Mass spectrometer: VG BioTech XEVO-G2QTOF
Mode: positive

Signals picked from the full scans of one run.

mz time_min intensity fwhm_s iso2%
140.998 9.03 5.7e2 3 -
169.979 9.03 3.5e2 2 -
182.986 9.04 4.9e2 3 -
130.968 9.04 4.5e2 2 -
141.956 9.05 4.1e2 1 -
171.149 9.05 5.1e2 1 -
91.505 9.06 6.4e2 2 -
99.513 9.06 3.6e2 2 -
186.982 9.06 6.2e2 2 -
223.990 9.06 3.6e2 1 -
91.498 9.08 4.2e2 1 -
182.986 9.09 4.6e2 1 -
141.984 9.10 5.2e2 3 -
130.967 9.10 3.9e2 2 -
99.513 9.10 4.0e2 1 -
186.960 9.10 5.4e2 1 -
91.503 9.11 5.3e2 1 -
102.129 9.13 4.8e2 2 -
89.507 9.14 6.5e2 5 -
143.960 9.14 4.0e2 2 -
110.522 9.14 3.5e2 0 -
518.330 9.14 5.8e2 1 -
182.960 9.15 3.5e2 1 -
91.508 9.15 3.6e2 1 -
91.504 9.17 7.4e2 4 -
156.992 9.17 3.9e2 3 -
284.909 9.18 5.4e2 1 -
140.996 9.18 5.7e2 3 -
110.522 9.18 3.9e2 2 -
91.506 9.18 7.2e2 1 -
186.982 9.18 6.7e2 1 -
102.128 9.19 4.8e2 1 -
256.917 9.19 3.3e2 4 -
141.984 9.19 5.6e2 3 -
89.509 9.19 4.3e2 1 -
241.885 9.19 3.9e2 1 -
186.978 9.20 4.5e2 0 -
182.982 9.20 3.4e2 1 -
99.512 9.21 4.2e2 2 -
223.988 9.21 3.6e2 1 -
131.535 9.22 4.0e2 0 -
284.913 9.22 4.5e2 2 -
494.320 9.22 3.6e2 0 -
182.960 9.23 4.2e2 1 -
182.985 9.24 3.9e2 1 -
143.960 9.26 4.3e2 3 -
223.988 9.26 4.0e2 1 -
355.283 9.26 3.5e2 1 -
494.328 9.26 3.6e2 0 -
284.913 9.28 4.4e2 4 -
330.133 9.28 4.1e2 2 -
494.326 9.28 3.6e2 1 -
424.279 9.29 8.2e2 2 -
182.961 9.29 3.4e2 1 -
424.274 9.31 6.8e2 1 -
131.534 9.32 3.8e2 1 -
494.325 9.32 3.6e2 1 -
91.505 9.33 6.5e2 2 -
141.959 9.34 5.5e2 1 -
130.968 9.34 3.3e2 1 -
90.500 9.34 4.1e2 3 -
182.964 9.34 3.6e2 3 -
284.911 9.34 3.4e2 4 -
479.303 9.35 4.6e2 2 -
131.533 9.37 3.8e2 2 -
337.275 9.38 7.0e2 2 -
182.985 9.38 3.8e2 2 -
160.985 9.38 3.8e2 2 -
479.295 9.38 5.9e2 4 -
130.965 9.39 3.6e2 1 -
182.988 9.39 4.0e2 1 -
141.958 9.40 3.4e2 2 -
243.889 9.40 3.4e2 1 -
171.148 9.41 3.5e2 0 -
284.909 9.41 4.6e2 2 -
201.206 9.42 4.5e2 2 -
110.522 9.42 3.4e2 1 -
342.337 9.43 7.4e2 3 -
89.507 9.43 5.3e2 3 -
521.349 9.44 6.5e2 0 -
186.958 9.44 6.8e2 6 -
141.960 9.44 4.3e2 7 -
156.993 9.45 3.4e2 3 -
521.341 9.45 4.9e2 1 -
201.201 9.45 3.4e2 1 -
223.990 9.45 4.1e2 2 -
89.508 9.45 6.4e2 2 -
141.984 9.45 5.9e2 3 -
109.025 9.46 4.0e2 0 -
284.909 9.46 3.9e2 2 -
440.280 9.46 4.3e2 2 -
186.982 9.46 6.8e2 3 -
91.500 9.46 4.1e2 2 -
186.986 9.47 6.5e2 1 -
520.348 9.47 5.5e2 1 -
182.963 9.47 4.6e2 3 -
110.522 9.47 3.6e2 1 -
143.961 9.48 4.2e2 2 -
353.275 9.49 8.4e2 1 -
90.499 9.49 3.6e2 1 -
171.152 9.49 3.4e2 1 -
284.913 9.49 4.6e2 5 -
141.959 9.50 4.2e2 3 -
223.990 9.50 4.4e2 1 -
156.990 9.50 3.7e2 2 -
143.958 9.50 3.8e2 2 -
91.502 9.51 4.6e2 2 -
131.534 9.51 3.5e2 2 -
482.325 9.51 7.1e2 4 -
89.508 9.52 5.2e2 4 -
140.997 9.52 6.1e2 4 -
186.986 9.52 5.3e2 1 -
131.535 9.52 4.4e2 0 -
284.913 9.53 4.6e2 2 -
102.129 9.53 4.7e2 8 -
99.513 9.54 4.9e2 1 -
143.959 9.54 4.8e2 1 -
223.993 9.55 3.4e2 1 -
182.987 9.56 3.9e2 5 -
156.992 9.57 3.5e2 3 -
520.297 9.58 3.9e2 1 -
392.184 9.58 3.7e2 1 -
460.286 9.58 5.5e2 2 -
522.356 9.58 4.5e2 1 -
287.629 9.59 5.1e2 1 -
102.128 9.60 4.0e2 1 -
413.216 9.60 3.4e2 1 -
290.132 9.61 3.5e2 1 -
548.301 9.62 8.4e2 2 -
279.651 9.62 4.1e2 2 -
289.632 9.62 6.7e2 2 -
279.646 9.62 5.5e2 2 -
240.101 9.62 7.5e2 3 -
143.959 9.62 5.1e2 1 -
548.804 9.62 3.7e2 2 -
289.135 9.63 5.6e2 3 -
453.250 9.63 3.5e2 1 -
142.992 9.63 3.4e2 2 -
223.985 9.63 4.3e2 1 -
91.501 9.63 5.2e2 2 -
141.984 9.64 8.5e2 1 -
520.287 9.64 6.0e2 2 -
186.957 9.64 6.8e2 2 -
99.513 9.64 5.9e2 1 -
182.988 9.64 4.1e2 4 -
279.651 9.64 3.4e2 1 -
289.634 9.64 4.9e2 2 -
90.498 9.65 4.6e2 1 -
91.505 9.66 6.4e2 5 -
478.299 9.67 4.1e2 1 -
284.914 9.67 3.7e2 1 -
353.271 9.69 7.3e2 2 -
89.506 9.69 5.7e2 0 -
223.990 9.69 4.8e2 4 -
171.149 9.70 4.1e2 1 -
261.221 9.70 4.0e2 1 -
353.267 9.70 8.2e2 1 -
267.174 9.70 5.4e2 3 -
140.996 9.70 5.1e2 3 -
521.343 9.71 5.6e2 1 -
141.962 9.71 4.6e2 1 -
182.985 9.72 5.2e2 2 -
143.960 9.72 4.7e2 1 -
223.989 9.72 4.6e2 0 -
141.959 9.72 4.4e2 3 -
102.130 9.72 4.6e2 1 -
98.513 9.72 4.0e2 1 -
195.997 9.72 3.5e2 1 -
186.983 9.73 8.5e2 4 -
521.346 9.73 3.4e2 1 -
131.534 9.74 4.1e2 1 -
356.155 9.74 5.9e2 2 -
356.160 9.75 3.8e2 3 -
156.994 9.75 3.4e2 1 -
182.963 9.75 4.9e2 1 -
204.139 9.76 8.3e2 3 -
89.506 9.76 6.6e2 0 -
114.017 9.77 4.1e2 1 -
235.168 9.77 5.0e2 1 -
140.997 9.77 6.4e2 5 -
99.513 9.77 5.2e2 2 -
143.959 9.78 4.6e2 3 -
131.533 9.78 4.2e2 1 -
91.507 9.78 6.9e2 1 -
186.958 9.79 4.9e2 1 -
256.914 9.79 3.7e2 1 -
182.959 9.79 3.5e2 1 -
91.505 9.79 7.2e2 4 -
143.961 9.79 3.8e2 1 -
91.502 9.81 6.5e2 2 -
186.959 9.81 5.0e2 2 -
90.499 9.81 4.0e2 1 -
186.956 9.82 5.3e2 2 -
223.990 9.82 5.1e2 7 -
182.986 9.82 4.3e2 3 -
142.991 9.82 3.9e2 1 -
131.534 9.82 4.5e2 1 -
141.959 9.83 3.5e2 1 -
140.999 9.83 4.4e2 1 -
143.960 9.83 4.6e2 1 -
